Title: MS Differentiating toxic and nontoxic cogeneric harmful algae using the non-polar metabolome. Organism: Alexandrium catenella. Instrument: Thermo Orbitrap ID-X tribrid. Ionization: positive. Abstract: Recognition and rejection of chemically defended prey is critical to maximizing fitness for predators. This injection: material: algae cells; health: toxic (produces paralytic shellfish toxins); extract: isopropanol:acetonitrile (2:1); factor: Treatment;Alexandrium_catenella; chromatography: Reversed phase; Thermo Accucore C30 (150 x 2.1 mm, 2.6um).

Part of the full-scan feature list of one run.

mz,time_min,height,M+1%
151.035,0.73,2.9e6,7
170.066,0.73,2.8e6,17
503.654,0.73,7.4e5,82
252.144,0.73,7.0e5,-
254.987,0.73,6.6e5,-
284.047,0.73,6.5e5,-
265.016,0.73,6.0e5,-
518.329,0.73,5.7e5,89
152.036,0.73,4.4e5,-
474.303,0.73,4.3e5,56
766.480,0.73,4.2e5,43
722.454,0.73,4.1e5,41
231.971,0.73,4.1e5,-
157.058,0.73,3.8e5,-
658.411,0.74,2.4e6,75
636.398,0.74,2.2e6,55
614.385,0.74,2.2e6,80
680.425,0.74,2.1e6,57
180.102,0.74,2.0e6,9
702.438,0.74,1.6e6,83
223.989,0.74,1.3e6,17
570.359,0.74,1.3e6,67
202.180,0.74,1.2e6,13
746.464,0.74,1.1e6,79
242.000,0.74,1.0e6,25
347.145,0.74,9.9e5,20
299.160,0.74,9.6e5,21
181.108,0.74,8.1e5,-
511.327,0.74,7.9e5,-
488.978,0.74,7.4e5,-
768.477,0.74,6.9e5,84
274.018,0.74,6.7e5,-
960.595,0.74,6.4e5,46
227.139,0.74,6.4e5,-
193.089,0.74,6.3e5,-
533.005,0.74,6.0e5,152
577.366,0.74,5.9e5,-
790.490,0.74,5.7e5,90
370.735,0.74,5.0e5,-
812.503,0.74,4.4e5,86
458.296,0.74,4.1e5,-
190.056,0.74,4.1e5,-
160.037,0.74,4.1e5,-
833.471,0.74,3.9e5,-
562.355,0.74,3.9e5,-
481.262,0.75,3.1e6,20
437.236,0.75,2.7e6,23
525.288,0.75,2.3e6,27
569.314,0.75,2.2e6,32
184.032,0.75,1.7e6,-
592.372,0.75,1.7e6,54
613.341,0.75,1.7e6,30
657.367,0.75,1.6e6,30
174.149,0.75,1.3e6,14
467.301,0.75,1.3e6,32
872.542,0.75,1.2e6,49
445.288,0.75,1.2e6,40
489.314,0.75,1.1e6,-
701.393,0.75,1.1e6,37
245.113,0.75,9.4e5,-
526.333,0.75,8.7e5,47
585.288,0.75,8.0e5,28
171.149,0.75,7.9e5,-
547.680,0.75,7.1e5,61
745.419,0.75,7.1e5,-
298.012,0.75,6.4e5,-
1004.621,0.75,5.4e5,53
186.029,0.75,5.0e5,-
599.380,0.75,4.9e5,47
555.354,0.75,4.3e5,64
167.093,0.75,4.2e5,-
393.210,0.76,4.0e6,18
784.490,0.76,3.1e6,40
305.157,0.76,3.1e6,18
153.034,0.76,2.5e6,-
171.044,0.76,2.3e6,13
213.091,0.76,2.3e6,-
379.249,0.76,1.4e6,32
423.275,0.76,1.3e6,42
724.451,0.76,1.3e6,77
409.183,0.76,1.3e6,-
497.236,0.76,1.1e6,23
548.346,0.76,1.1e6,64
541.262,0.76,9.5e5,40
261.131,0.76,9.4e5,-
629.315,0.76,9.1e5,-
245.067,0.76,8.7e5,-
285.025,0.76,8.5e5,-
267.014,0.76,6.9e5,-
308.041,0.76,6.7e5,-
673.341,0.76,6.7e5,-
335.002,0.76,6.3e5,-
717.367,0.76,5.8e5,-
166.065,0.76,5.4e5,-
371.228,0.77,3.1e6,26
239.149,0.77,2.3e6,-
341.037,0.77,2.2e6,22
828.516,0.77,2.1e6,36
313.105,0.77,2.1e6,-
365.157,0.77,1.8e6,-
401.262,0.77,1.6e6,46
415.254,0.77,1.4e6,21
916.569,0.77,9.5e5,42
333.005,0.77,8.9e5,-
260.113,0.77,8.8e5,-
321.131,0.77,8.0e5,-
459.280,0.77,7.7e5,-
627.356,0.77,6.2e5,-
687.356,0.77,5.8e5,-
504.338,0.77,5.0e5,-
739.448,0.77,3.9e5,-
217.105,0.77,3.8e5,-
798.506,0.78,3.8e6,38
363.199,0.78,3.8e6,13
407.225,0.78,3.1e6,19
842.532,0.78,2.7e6,31
467.225,0.78,2.5e6,-
321.137,0.78,2.3e6,13
319.173,0.78,2.2e6,-
701.494,0.78,1.8e6,37
352.066,0.78,1.5e6,13
169.110,0.78,1.5e6,-
451.251,0.78,1.4e6,-
555.278,0.78,1.4e6,-
495.278,0.78,1.4e6,-
408.270,0.78,1.3e6,36
886.558,0.78,1.3e6,54
539.304,0.78,1.2e6,-
643.330,0.78,1.0e6,-
452.296,0.78,9.6e5,27
599.304,0.78,9.5e5,-
583.330,0.78,8.8e5,-
328.233,0.78,8.1e5,-
364.244,0.78,8.0e5,35
475.325,0.78,7.7e5,-
465.046,0.78,7.5e5,-
430.283,0.78,6.5e5,77
592.390,0.78,4.7e5,-
548.364,0.78,4.7e5,-
474.309,0.78,3.9e5,-
279.170,0.78,3.8e5,-
158.081,0.78,3.8e5,-
238.086,0.79,4.3e6,14
385.243,0.79,4.1e6,22
423.199,0.79,3.9e6,17
379.173,0.79,3.9e6,18
453.845,0.79,2.5e6,11
511.251,0.79,1.7e6,-
332.129,0.79,1.5e6,-
340.259,0.79,1.2e6,32
429.269,0.79,1.1e6,-
386.257,0.79,1.1e6,62
335.147,0.79,9.5e5,-
195.123,0.79,6.5e5,-
241.079,0.79,6.0e5,-
930.584,0.79,5.4e5,-
355.730,0.79,4.0e5,-
238.086,0.80,4.5e6,14
216.123,0.80,3.2e6,7
430.301,0.80,2.3e6,22
696.538,0.80,2.1e6,39
253.165,0.80,1.8e6,11
270.191,0.80,1.6e6,-
372.259,0.80,1.5e6,17
242.139,0.80,1.1e6,-
518.354,0.80,1.0e6,20
498.401,0.80,9.6e5,42
173.448,0.80,9.6e5,-
298.222,0.80,7.0e5,-
905.680,0.80,7.0e5,63
460.312,0.80,6.2e5,-
473.295,0.80,4.8e5,-
204.123,0.80,4.7e5,-
562.380,0.80,4.0e5,47
386.275,0.81,4.4e6,14
342.249,0.81,2.3e6,19
724.570,0.81,2.3e6,45
153.034,0.81,1.9e6,-
474.327,0.81,9.9e5,38
416.285,0.81,7.4e5,-
400.233,0.81,4.6e5,-
227.175,0.81,4.2e5,-
766.617,0.81,3.9e5,-
196.058,0.82,5.7e5,-
256.154,0.82,5.2e5,-
389.192,0.82,5.0e5,-
186.112,0.82,4.1e5,-
209.201,0.84,6.1e5,-
323.233,0.84,4.5e5,-
239.103,0.85,4.0e6,11
256.129,0.85,1.5e6,16
344.207,0.85,5.5e5,19
356.243,0.85,5.1e5,-
207.076,0.85,2.9e6,11
326.207,0.85,1.2e6,23
251.185,0.85,8.7e5,20
340.223,0.85,8.1e5,15
175.050,0.85,7.7e5,-
417.223,0.85,6.4e5,-
340.139,0.85,4.1e5,-
